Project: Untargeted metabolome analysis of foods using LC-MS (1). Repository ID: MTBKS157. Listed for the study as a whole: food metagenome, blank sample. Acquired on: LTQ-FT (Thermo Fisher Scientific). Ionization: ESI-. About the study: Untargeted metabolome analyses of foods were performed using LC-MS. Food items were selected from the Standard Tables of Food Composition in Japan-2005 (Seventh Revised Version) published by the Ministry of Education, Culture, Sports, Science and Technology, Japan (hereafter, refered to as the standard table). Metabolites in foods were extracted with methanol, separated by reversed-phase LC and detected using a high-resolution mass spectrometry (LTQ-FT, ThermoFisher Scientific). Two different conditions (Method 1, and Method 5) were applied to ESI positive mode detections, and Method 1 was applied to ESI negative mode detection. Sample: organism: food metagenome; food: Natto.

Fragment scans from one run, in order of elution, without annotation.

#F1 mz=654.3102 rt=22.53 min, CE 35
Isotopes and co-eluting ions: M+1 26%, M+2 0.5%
very strong, > 70 %	636.3791; 637.3661
strong, 30–70 %	458.2512; 567.3757
medium, 10–30 %	592.3695; 438.3417; 593.4598; 310.1941; 420.2790; 215.0290

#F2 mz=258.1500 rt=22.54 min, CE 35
very strong, > 70 %	130.0555
strong, 30–70 %	241.1867
medium, 10–30 %	197.1090; 240.2308; 196.0818
weak, ≤ 10 %	214.2093

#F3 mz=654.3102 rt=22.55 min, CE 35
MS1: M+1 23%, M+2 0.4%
very strong, > 70 %	636.3521
strong, 30–70 %	567.3603; 592.4802; 458.3199
medium, 10–30 %	438.3743; 420.2893; 376.3819; 310.3107; 215.1150
weak, ≤ 10 %	392.3101

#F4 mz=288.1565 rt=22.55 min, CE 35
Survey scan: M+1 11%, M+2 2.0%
very strong, > 70 %	244.1410
weak, ≤ 10 %	187.0722

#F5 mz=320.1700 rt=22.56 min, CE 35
very strong, > 70 %	303.1832
medium, 10–30 %	278.1672; 164.0881

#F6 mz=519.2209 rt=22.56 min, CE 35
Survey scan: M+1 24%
very strong, > 70 %	242.0793
medium, 10–30 %	276.1451; 373.2106; 243.1888; 224.1030; 502.3228; 501.2382
weak, ≤ 10 %	206.1154; 277.1851

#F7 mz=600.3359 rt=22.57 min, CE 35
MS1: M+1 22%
very strong, > 70 %	570.4689
strong, 30–70 %	513.4244; 582.3442
medium, 10–30 %	540.4126; 581.3086
weak, ≤ 10 %	483.3878

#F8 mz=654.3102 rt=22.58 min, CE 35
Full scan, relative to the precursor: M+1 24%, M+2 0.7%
very strong, > 70 %	636.3415
strong, 30–70 %	592.4366; 567.3752
medium, 10–30 %	458.2709; 420.2535; 438.4354; 215.0284; 310.3409; 376.3154
weak, ≤ 10 %	392.3708

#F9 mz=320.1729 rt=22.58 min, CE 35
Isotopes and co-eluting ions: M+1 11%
very strong, > 70 %	303.1942
medium, 10–30 %	278.1824; 164.0300
weak, ≤ 10 %	275.2279

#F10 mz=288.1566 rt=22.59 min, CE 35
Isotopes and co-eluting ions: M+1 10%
very strong, > 70 %	244.1098
weak, ≤ 10 %	187.0779; 257.1729

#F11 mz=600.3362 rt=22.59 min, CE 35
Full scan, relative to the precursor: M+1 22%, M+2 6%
very strong, > 70 %	570.4063
strong, 30–70 %	513.3859; 582.3670
medium, 10–30 %	540.4578; 581.3544
weak, ≤ 10 %	483.3865

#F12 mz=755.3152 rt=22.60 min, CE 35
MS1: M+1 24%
very strong, > 70 %	711.3709
medium, 10–30 %	654.4489
weak, ≤ 10 %	737.3781; 422.2796

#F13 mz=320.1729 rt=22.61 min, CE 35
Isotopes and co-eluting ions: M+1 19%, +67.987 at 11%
very strong, > 70 %	303.1934
medium, 10–30 %	278.1733; 164.0894

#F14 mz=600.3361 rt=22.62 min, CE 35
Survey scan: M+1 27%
very strong, > 70 %	570.4091
strong, 30–70 %	513.3851; 582.3639
medium, 10–30 %	540.4560; 581.5384
weak, ≤ 10 %	483.4681; 465.3945

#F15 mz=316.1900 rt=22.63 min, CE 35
very strong, > 70 %	272.1851
strong, 30–70 %	298.2424
weak, ≤ 10 %	215.2099; 187.1901; 128.0371; 166.9619; 271.2010

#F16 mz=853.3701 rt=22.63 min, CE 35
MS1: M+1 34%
very strong, > 70 %	835.4069
strong, 30–70 %	836.4186; 595.3969
medium, 10–30 %	596.3817
weak, ≤ 10 %	724.4622; 817.4278; 706.3619; 707.4333

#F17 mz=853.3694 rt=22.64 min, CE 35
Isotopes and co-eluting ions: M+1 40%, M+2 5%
very strong, > 70 %	835.4471
strong, 30–70 %	836.4005; 595.3557
medium, 10–30 %	596.4631; 724.4202
weak, ≤ 10 %	706.4603; 817.3817; 707.4901; 818.4132

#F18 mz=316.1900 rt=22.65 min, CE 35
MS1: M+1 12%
very strong, > 70 %	272.1664
medium, 10–30 %	298.2311
weak, ≤ 10 %	215.0631; 187.1038; 271.2928; 128.0069

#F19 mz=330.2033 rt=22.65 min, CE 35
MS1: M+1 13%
very strong, > 70 %	286.2238
weak, ≤ 10 %	300.1989; 229.1476

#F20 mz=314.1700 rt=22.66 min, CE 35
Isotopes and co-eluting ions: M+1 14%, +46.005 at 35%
very strong, > 70 %	270.1677
medium, 10–30 %	226.1904

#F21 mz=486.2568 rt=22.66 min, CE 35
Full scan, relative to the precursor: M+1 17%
very strong, > 70 %	468.2787
medium, 10–30 %	371.3407; 340.2413
weak, ≤ 10 %	442.4953; 370.3749; 450.2258; 357.3872

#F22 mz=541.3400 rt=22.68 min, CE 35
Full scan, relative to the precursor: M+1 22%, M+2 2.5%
very strong, > 70 %	511.4244
weak, ≤ 10 %	523.3989

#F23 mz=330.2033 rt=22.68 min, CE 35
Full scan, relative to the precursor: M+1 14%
very strong, > 70 %	286.1962
medium, 10–30 %	300.2534
weak, ≤ 10 %	229.2309

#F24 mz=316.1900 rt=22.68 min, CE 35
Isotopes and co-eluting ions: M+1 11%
very strong, > 70 %	272.1613
weak, ≤ 10 %	298.2785; 215.1922; 187.1272

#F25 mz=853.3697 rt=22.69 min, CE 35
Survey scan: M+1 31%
very strong, > 70 %	835.4658
strong, 30–70 %	836.4410; 595.3891
medium, 10–30 %	596.3911; 724.4544
weak, ≤ 10 %	706.4246; 817.4370; 707.4147

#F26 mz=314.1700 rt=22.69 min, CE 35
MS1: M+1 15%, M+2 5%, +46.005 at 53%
very strong, > 70 %	270.1660
medium, 10–30 %	226.1245

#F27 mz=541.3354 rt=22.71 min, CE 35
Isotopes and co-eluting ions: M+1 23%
very strong, > 70 %	511.4088
weak, ≤ 10 %	523.4684

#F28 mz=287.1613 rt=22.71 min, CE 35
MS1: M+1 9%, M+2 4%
very strong, > 70 %	257.1516
weak, ≤ 10 %	213.2641; 200.1948

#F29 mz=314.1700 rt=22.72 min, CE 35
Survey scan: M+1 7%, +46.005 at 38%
very strong, > 70 %	270.1635
medium, 10–30 %	226.2066
weak, ≤ 10 %	284.1524

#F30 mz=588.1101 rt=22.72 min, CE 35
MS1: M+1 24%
very strong, > 70 %	344.1036; 570.3196; 437.1508
strong, 30–70 %	569.3418
medium, 10–30 %	323.0914; 545.3132; 256.2097; 543.5011; 544.4150; 320.3354

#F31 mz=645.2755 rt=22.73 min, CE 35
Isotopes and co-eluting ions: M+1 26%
very strong, > 70 %	627.3426
strong, 30–70 %	299.1561; 626.5034
medium, 10–30 %	345.2355
weak, ≤ 10 %	274.2224; 615.3657; 601.4323; 600.4122; 583.4418; 370.2771

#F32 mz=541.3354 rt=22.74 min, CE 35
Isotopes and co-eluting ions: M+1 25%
very strong, > 70 %	511.3968
weak, ≤ 10 %	523.3862

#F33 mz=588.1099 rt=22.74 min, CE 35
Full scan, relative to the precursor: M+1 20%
very strong, > 70 %	344.1547
strong, 30–70 %	570.3082; 437.1985; 569.3300
medium, 10–30 %	323.0838; 545.1606; 256.0247
weak, ≤ 10 %	544.2267; 543.3283; 320.2333

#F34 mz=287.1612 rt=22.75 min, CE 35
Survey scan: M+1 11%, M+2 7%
very strong, > 70 %	257.1338
weak, ≤ 10 %	213.2433; 200.1724

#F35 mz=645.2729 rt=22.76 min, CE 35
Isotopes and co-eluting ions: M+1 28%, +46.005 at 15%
very strong, > 70 %	627.3231
strong, 30–70 %	299.1688; 626.3748
medium, 10–30 %	345.2227
weak, ≤ 10 %	274.2065; 515.3348; 600.5211; 601.4948; 583.3734; 498.3503

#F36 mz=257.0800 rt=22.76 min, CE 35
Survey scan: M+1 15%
very strong, > 70 %	124.9215; 167.0620
strong, 30–70 %	214.0900
medium, 10–30 %	171.9821; 239.0188
weak, ≤ 10 %	141.8855; 185.1390; 213.2112; 197.0835

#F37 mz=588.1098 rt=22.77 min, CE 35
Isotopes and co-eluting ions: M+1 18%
very strong, > 70 %	344.0593
strong, 30–70 %	437.1716; 570.2963; 569.3586
medium, 10–30 %	323.1435; 545.2890; 543.3616; 256.2238
weak, ≤ 10 %	211.0501; 544.5015

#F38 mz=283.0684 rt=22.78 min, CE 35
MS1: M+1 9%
very strong, > 70 %	150.9352
weak, ≤ 10 %	150.3228

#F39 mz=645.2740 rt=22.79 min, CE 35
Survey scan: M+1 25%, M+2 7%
very strong, > 70 %	627.3555; 299.2592
strong, 30–70 %	626.4780
medium, 10–30 %	345.2982
weak, ≤ 10 %	274.1347; 601.3298; 583.3876

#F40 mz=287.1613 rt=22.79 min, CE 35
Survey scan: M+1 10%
very strong, > 70 %	257.1519
weak, ≤ 10 %	213.1679; 200.1086

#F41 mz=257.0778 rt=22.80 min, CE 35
very strong, > 70 %	124.9887
strong, 30–70 %	166.9293; 123.9319
medium, 10–30 %	214.0968
weak, ≤ 10 %	238.9732; 185.0746; 141.8612; 172.1321; 183.9933

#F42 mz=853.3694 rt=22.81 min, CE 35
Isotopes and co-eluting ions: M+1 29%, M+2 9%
very strong, > 70 %	835.3893
strong, 30–70 %	595.3818
weak, ≤ 10 %	724.4033; 706.4263; 817.3958

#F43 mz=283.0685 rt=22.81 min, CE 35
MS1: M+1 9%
very strong, > 70 %	150.9324

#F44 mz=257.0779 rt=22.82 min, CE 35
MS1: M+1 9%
very strong, > 70 %	125.0265
strong, 30–70 %	167.0310; 124.0506; 214.0220
medium, 10–30 %	239.0768
weak, ≤ 10 %	141.9883; 185.1642; 184.1285; 172.1530

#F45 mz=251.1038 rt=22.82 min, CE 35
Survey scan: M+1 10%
very strong, > 70 %	221.0820
medium, 10–30 %	164.0685
weak, ≤ 10 %	177.1524

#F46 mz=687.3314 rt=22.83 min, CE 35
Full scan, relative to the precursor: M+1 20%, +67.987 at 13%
very strong, > 70 %	669.3127
weak, ≤ 10 %	540.3915

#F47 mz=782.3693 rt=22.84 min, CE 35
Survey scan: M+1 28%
very strong, > 70 %	764.3834; 586.3366
medium, 10–30 %	343.2804; 752.4522; 734.4921; 606.4436; 568.3714
weak, ≤ 10 %	313.2638; 325.2388; 567.3976

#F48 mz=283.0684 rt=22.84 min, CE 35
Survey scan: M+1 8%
very strong, > 70 %	150.9435

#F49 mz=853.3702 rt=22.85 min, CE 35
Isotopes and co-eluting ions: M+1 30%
very strong, > 70 %	835.4136
strong, 30–70 %	595.4319
weak, ≤ 10 %	724.4814; 706.3732; 817.4362

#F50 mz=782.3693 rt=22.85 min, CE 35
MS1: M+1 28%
very strong, > 70 %	764.3930; 586.3635
strong, 30–70 %	765.4044; 343.2400
medium, 10–30 %	752.4797; 587.4495; 568.3060; 606.3926; 753.4333; 313.2177

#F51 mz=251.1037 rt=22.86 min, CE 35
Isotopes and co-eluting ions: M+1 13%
very strong, > 70 %	221.0736
weak, ≤ 10 %	164.0414; 177.1611

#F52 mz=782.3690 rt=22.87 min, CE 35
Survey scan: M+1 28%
very strong, > 70 %	764.4008; 586.3995
strong, 30–70 %	752.4322; 343.1484
medium, 10–30 %	734.4348; 606.3747; 568.4037; 313.2903; 763.6855
weak, ≤ 10 %	438.3301

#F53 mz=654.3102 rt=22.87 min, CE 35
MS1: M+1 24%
very strong, > 70 %	636.3320; 637.3330
strong, 30–70 %	458.2859; 567.3708
medium, 10–30 %	592.4572; 568.4426; 593.4863; 310.2305; 420.2838; 215.0358

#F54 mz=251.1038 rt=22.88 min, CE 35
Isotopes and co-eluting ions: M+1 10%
very strong, > 70 %	221.0680
medium, 10–30 %	164.1049
weak, ≤ 10 %	177.0784

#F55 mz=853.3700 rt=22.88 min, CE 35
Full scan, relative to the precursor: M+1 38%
very strong, > 70 %	835.4304
strong, 30–70 %	595.3647
medium, 10–30 %	724.4849
weak, ≤ 10 %	706.3397; 817.3317; 834.4872

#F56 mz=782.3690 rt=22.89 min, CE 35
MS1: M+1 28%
very strong, > 70 %	764.3841; 586.3268; 765.4431
strong, 30–70 %	343.2131; 587.3950; 752.4259
medium, 10–30 %	753.4398; 606.2704; 568.3947; 325.1099

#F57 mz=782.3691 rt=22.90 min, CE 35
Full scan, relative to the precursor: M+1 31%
very strong, > 70 %	764.3765; 586.3571
strong, 30–70 %	752.5718
medium, 10–30 %	343.2542; 606.4269; 734.4550; 568.3358; 313.1612; 438.3421
weak, ≤ 10 %	325.1594

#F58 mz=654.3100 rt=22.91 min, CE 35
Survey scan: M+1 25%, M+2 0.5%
very strong, > 70 %	636.3889
strong, 30–70 %	637.3718; 567.4070; 458.2546; 592.3958
medium, 10–30 %	438.3235; 420.2725; 310.2319; 568.3987; 593.4450

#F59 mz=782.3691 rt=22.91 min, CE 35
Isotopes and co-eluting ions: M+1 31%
very strong, > 70 %	764.3506; 586.3613; 765.4235
strong, 30–70 %	343.1824
medium, 10–30 %	587.3410; 752.3792; 753.5240; 606.2388; 568.4241; 438.4066

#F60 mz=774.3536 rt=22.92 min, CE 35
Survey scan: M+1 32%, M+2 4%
very strong, > 70 %	756.3296
weak, ≤ 10 %	738.3541

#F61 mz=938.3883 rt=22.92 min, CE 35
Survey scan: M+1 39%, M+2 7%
very strong, > 70 %	920.2916
medium, 10–30 %	894.3212; 903.3879; 902.2805; 878.2481
weak, ≤ 10 %	823.5944; 748.5116; 908.6955; 921.4019

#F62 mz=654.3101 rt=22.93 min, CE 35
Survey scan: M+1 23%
very strong, > 70 %	636.3488
strong, 30–70 %	567.3890; 592.5146
medium, 10–30 %	458.3417; 438.3960; 376.3575; 420.2025; 310.2366; 215.0906
weak, ≤ 10 %	624.4529

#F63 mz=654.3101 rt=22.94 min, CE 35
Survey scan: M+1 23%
very strong, > 70 %	636.3625; 637.3389
strong, 30–70 %	458.2930
medium, 10–30 %	567.3730; 592.3718; 568.4642; 593.4820; 438.3306; 420.2409; 310.2345

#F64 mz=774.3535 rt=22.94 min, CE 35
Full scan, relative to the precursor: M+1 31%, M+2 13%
very strong, > 70 %	756.3948
weak, ≤ 10 %	738.4376; 627.3972

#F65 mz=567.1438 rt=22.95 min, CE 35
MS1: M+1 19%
very strong, > 70 %	283.1737
medium, 10–30 %	548.3082; 549.2643
weak, ≤ 10 %	522.3079; 557.6437

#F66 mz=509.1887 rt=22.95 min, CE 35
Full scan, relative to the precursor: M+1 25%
very strong, > 70 %	491.2711
strong, 30–70 %	465.2963; 500.0447
medium, 10–30 %	490.3027; 393.1782; 394.3590; 478.5637; 464.2246; 479.3281; 492.3837

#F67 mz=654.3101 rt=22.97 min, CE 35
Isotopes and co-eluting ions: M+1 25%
very strong, > 70 %	636.3417
strong, 30–70 %	567.3809; 592.4763
medium, 10–30 %	458.2623; 438.3022; 420.3489; 310.2763; 376.3517
weak, ≤ 10 %	215.1558; 489.3225

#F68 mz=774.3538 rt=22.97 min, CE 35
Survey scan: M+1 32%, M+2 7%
very strong, > 70 %	756.3411
weak, ≤ 10 %	738.3753; 627.3228

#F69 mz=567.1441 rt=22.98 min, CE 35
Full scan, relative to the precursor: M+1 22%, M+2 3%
very strong, > 70 %	283.1433
medium, 10–30 %	548.2441; 549.4019; 537.4673
weak, ≤ 10 %	557.5665; 522.3467; 523.4103

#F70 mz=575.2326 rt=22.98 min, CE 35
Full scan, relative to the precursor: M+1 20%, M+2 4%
very strong, > 70 %	557.3251
medium, 10–30 %	556.4083; 539.2934; 428.2587
weak, ≤ 10 %	531.3152; 513.1569; 371.2827

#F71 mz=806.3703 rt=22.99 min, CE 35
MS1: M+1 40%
very strong, > 70 %	788.3744
weak, ≤ 10 %	744.3275

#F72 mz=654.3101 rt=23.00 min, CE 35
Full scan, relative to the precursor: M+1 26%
very strong, > 70 %	636.3410
strong, 30–70 %	567.4539; 592.4798
medium, 10–30 %	458.2457; 438.3561; 420.2742; 310.2387
weak, ≤ 10 %	215.0782; 376.2879; 392.3206

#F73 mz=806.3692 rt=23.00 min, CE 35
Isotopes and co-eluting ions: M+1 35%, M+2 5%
very strong, > 70 %	788.3559
weak, ≤ 10 %	744.3144; 789.4417

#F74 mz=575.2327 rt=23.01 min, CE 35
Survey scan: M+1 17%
very strong, > 70 %	557.3290
medium, 10–30 %	556.3489; 539.3658; 428.3163
weak, ≤ 10 %	531.2880; 530.3942

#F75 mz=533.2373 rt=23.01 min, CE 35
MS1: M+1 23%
very strong, > 70 %	515.2698
strong, 30–70 %	387.2041; 489.3101; 179.0073; 242.1993
medium, 10–30 %	290.2223; 514.3741; 445.2756; 516.3069
weak, ≤ 10 %	369.1498

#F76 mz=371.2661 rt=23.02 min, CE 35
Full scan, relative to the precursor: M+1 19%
very strong, > 70 %	145.0088; 327.2543
strong, 30–70 %	225.2187
medium, 10–30 %	341.2201
weak, ≤ 10 %	353.2509

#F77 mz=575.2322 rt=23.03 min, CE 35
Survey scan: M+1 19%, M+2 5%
very strong, > 70 %	557.3159
medium, 10–30 %	556.4465; 539.3621; 428.2771
weak, ≤ 10 %	531.3720

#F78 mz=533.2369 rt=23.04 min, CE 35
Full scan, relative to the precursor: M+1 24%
very strong, > 70 %	515.2668
strong, 30–70 %	489.3160; 387.2423; 242.1214; 179.0653
medium, 10–30 %	514.3948; 290.1208; 445.3229; 516.3549; 224.1574

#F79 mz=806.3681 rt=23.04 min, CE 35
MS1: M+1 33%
very strong, > 70 %	788.3384
medium, 10–30 %	744.3748
weak, ≤ 10 %	687.4592

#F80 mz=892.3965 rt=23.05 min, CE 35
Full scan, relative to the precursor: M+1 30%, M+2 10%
very strong, > 70 %	874.3647
weak, ≤ 10 %	582.3788

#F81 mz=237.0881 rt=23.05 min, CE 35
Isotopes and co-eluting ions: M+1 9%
very strong, > 70 %	180.0256
strong, 30–70 %	193.1279
medium, 10–30 %	163.0455; 118.9919; 131.0123
weak, ≤ 10 %	72.9785

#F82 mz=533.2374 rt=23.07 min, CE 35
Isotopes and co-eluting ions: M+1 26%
very strong, > 70 %	515.2984
strong, 30–70 %	489.2992; 387.2208; 514.3738; 179.1098; 242.1856
medium, 10–30 %	445.3359; 290.1830; 516.3542
weak, ≤ 10 %	224.0848

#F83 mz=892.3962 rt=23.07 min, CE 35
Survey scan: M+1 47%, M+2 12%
very strong, > 70 %	874.4118
weak, ≤ 10 %	873.7933; 582.3181

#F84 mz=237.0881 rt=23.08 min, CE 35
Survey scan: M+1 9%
very strong, > 70 %	179.9915
strong, 30–70 %	193.0594
medium, 10–30 %	163.0527; 119.0324; 130.9967
weak, ≤ 10 %	72.8955

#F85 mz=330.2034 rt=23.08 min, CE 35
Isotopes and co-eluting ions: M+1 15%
very strong, > 70 %	286.1858
medium, 10–30 %	300.2740
weak, ≤ 10 %	229.2040; 243.1873; 312.2953; 201.1777; 313.2416

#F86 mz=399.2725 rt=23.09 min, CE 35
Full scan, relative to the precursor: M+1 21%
very strong, > 70 %	357.3038
medium, 10–30 %	173.0161; 339.3761; 131.0439; 382.3352
weak, ≤ 10 %	355.3018; 253.1113; 381.1969

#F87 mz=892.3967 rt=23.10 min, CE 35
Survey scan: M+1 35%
very strong, > 70 %	874.3542
weak, ≤ 10 %	582.3055

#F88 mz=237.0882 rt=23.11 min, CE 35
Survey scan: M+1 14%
very strong, > 70 %	180.0148
strong, 30–70 %	193.0288
medium, 10–30 %	162.9850; 118.9534; 130.9894
weak, ≤ 10 %	72.9314

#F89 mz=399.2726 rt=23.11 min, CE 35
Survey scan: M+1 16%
very strong, > 70 %	357.3701
medium, 10–30 %	173.0512; 339.3603; 382.3955; 130.9971
weak, ≤ 10 %	355.2549; 253.1954

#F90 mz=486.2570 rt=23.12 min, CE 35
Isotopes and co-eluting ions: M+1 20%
very strong, > 70 %	468.2950
weak, ≤ 10 %	340.3439; 442.3233; 357.3608

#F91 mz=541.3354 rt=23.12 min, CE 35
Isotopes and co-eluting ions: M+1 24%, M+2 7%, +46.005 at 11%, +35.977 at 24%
very strong, > 70 %	511.4064
medium, 10–30 %	523.2723
weak, ≤ 10 %	497.3978

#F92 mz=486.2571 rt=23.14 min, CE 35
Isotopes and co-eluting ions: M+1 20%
very strong, > 70 %	468.2956
medium, 10–30 %	340.2955
weak, ≤ 10 %	442.3805; 357.2072; 450.3922

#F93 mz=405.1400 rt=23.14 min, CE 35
very strong, > 70 %	276.1013
medium, 10–30 %	374.3310; 360.3023; 317.2838
weak, ≤ 10 %	387.1545; 373.6804; 145.0904; 386.3963; 361.2974; 290.0029

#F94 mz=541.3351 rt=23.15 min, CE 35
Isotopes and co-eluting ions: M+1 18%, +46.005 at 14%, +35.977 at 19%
very strong, > 70 %	511.3863
weak, ≤ 10 %	523.4131; 497.4360

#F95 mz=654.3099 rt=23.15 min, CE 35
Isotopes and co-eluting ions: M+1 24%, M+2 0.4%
very strong, > 70 %	637.3768
strong, 30–70 %	638.3682
medium, 10–30 %	568.3469; 593.4001; 459.3254
weak, ≤ 10 %	625.4766; 439.3514; 594.4789; 458.2459; 569.4846

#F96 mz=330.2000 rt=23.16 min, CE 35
very strong, > 70 %	286.2628
strong, 30–70 %	300.2247
medium, 10–30 %	201.1063
weak, ≤ 10 %	312.1499; 243.1848; 229.2276; 128.0151; 180.8816

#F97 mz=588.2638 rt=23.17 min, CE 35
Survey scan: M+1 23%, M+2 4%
very strong, > 70 %	570.3152
strong, 30–70 %	571.3850; 370.2660; 442.2463
medium, 10–30 %	569.3326; 345.3079; 224.1519
weak, ≤ 10 %	352.2175; 544.4380; 256.2454

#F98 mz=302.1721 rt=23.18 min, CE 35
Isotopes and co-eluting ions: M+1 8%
very strong, > 70 %	258.1551
medium, 10–30 %	284.1268; 201.1056

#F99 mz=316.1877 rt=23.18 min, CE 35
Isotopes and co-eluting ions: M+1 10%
very strong, > 70 %	286.1932
medium, 10–30 %	229.2040; 272.1921; 298.1343
weak, ≤ 10 %	254.1596; 103.8886

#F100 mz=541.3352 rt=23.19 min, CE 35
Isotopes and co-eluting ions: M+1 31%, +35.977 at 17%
very strong, > 70 %	511.3956
weak, ≤ 10 %	523.3965; 497.3126

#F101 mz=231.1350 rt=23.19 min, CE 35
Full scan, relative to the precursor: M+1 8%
very strong, > 70 %	187.0619

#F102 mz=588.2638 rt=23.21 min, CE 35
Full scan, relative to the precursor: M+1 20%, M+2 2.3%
very strong, > 70 %	570.3653
strong, 30–70 %	571.3392; 442.2669; 370.1932
medium, 10–30 %	569.5803; 345.2706; 224.0610; 352.2438
weak, ≤ 10 %	327.1675; 256.2024

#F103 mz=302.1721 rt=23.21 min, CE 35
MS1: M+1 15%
very strong, > 70 %	258.1540
medium, 10–30 %	284.1318; 201.1176

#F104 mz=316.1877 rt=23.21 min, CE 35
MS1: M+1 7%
very strong, > 70 %	286.1798
medium, 10–30 %	229.1310; 298.1465; 272.2591

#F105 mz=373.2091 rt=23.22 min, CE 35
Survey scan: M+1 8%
very strong, > 70 %	343.2159
strong, 30–70 %	355.2467; 286.2330
medium, 10–30 %	311.2568
weak, ≤ 10 %	329.2276; 338.3739

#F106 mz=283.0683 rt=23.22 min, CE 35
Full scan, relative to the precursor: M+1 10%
very strong, > 70 %	150.9420
weak, ≤ 10 %	149.9723

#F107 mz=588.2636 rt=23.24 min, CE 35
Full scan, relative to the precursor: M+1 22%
very strong, > 70 %	570.3901
strong, 30–70 %	370.1960; 571.3362; 442.3175
medium, 10–30 %	569.5027; 345.3109; 224.1132; 352.1495
weak, ≤ 10 %	327.1998; 544.3809

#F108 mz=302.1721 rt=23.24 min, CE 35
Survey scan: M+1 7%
very strong, > 70 %	258.1252
medium, 10–30 %	201.1261; 284.1196

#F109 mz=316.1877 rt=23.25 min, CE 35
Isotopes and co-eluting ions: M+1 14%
very strong, > 70 %	286.1957
medium, 10–30 %	229.1313; 298.1873; 272.1865
weak, ≤ 10 %	254.2166; 103.9513

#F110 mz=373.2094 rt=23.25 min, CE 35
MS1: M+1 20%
very strong, > 70 %	343.2477
strong, 30–70 %	286.2047; 311.3458; 355.2154
weak, ≤ 10 %	329.3704

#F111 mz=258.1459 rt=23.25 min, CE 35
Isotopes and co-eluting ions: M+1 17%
very strong, > 70 %	130.0146; 214.1686
strong, 30–70 %	240.0854; 241.2327; 183.1221
medium, 10–30 %	197.2282
weak, ≤ 10 %	73.9066; 127.0755; 145.1056

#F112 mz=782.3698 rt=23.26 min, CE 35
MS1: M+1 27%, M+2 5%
very strong, > 70 %	764.4241; 586.3375
strong, 30–70 %	752.4177; 343.1464
medium, 10–30 %	606.2873; 734.3411; 568.3831; 438.3821
weak, ≤ 10 %	313.2218; 567.5078

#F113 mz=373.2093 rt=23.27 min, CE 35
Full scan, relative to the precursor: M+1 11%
very strong, > 70 %	343.2346
strong, 30–70 %	355.1884; 286.2041; 311.2439
weak, ≤ 10 %	329.2937

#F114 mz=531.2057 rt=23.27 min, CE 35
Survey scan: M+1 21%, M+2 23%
very strong, > 70 %	513.2575
strong, 30–70 %	512.3060; 414.1912
weak, ≤ 10 %	495.2564; 316.1415

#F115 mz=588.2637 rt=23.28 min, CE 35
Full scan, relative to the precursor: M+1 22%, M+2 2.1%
very strong, > 70 %	571.3281; 570.3219
strong, 30–70 %	370.2215; 442.2765
medium, 10–30 %	345.2241; 224.0946; 572.3790; 352.1439
weak, ≤ 10 %	371.2747; 443.3603

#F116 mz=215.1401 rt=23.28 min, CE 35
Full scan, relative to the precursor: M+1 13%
very strong, > 70 %	171.0943
strong, 30–70 %	116.0131

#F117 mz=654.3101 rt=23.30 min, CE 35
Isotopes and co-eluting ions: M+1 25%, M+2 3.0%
very strong, > 70 %	636.3919; 637.3719
strong, 30–70 %	567.3743; 458.2981
medium, 10–30 %	592.3967; 593.4147; 568.4539; 420.2487; 310.2242; 438.3817

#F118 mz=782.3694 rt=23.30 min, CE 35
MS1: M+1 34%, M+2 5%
very strong, > 70 %	764.4084; 586.4115
strong, 30–70 %	752.4103; 343.1293
medium, 10–30 %	325.1523; 313.1020; 734.3970; 606.2505; 568.3192
weak, ≤ 10 %	438.2860
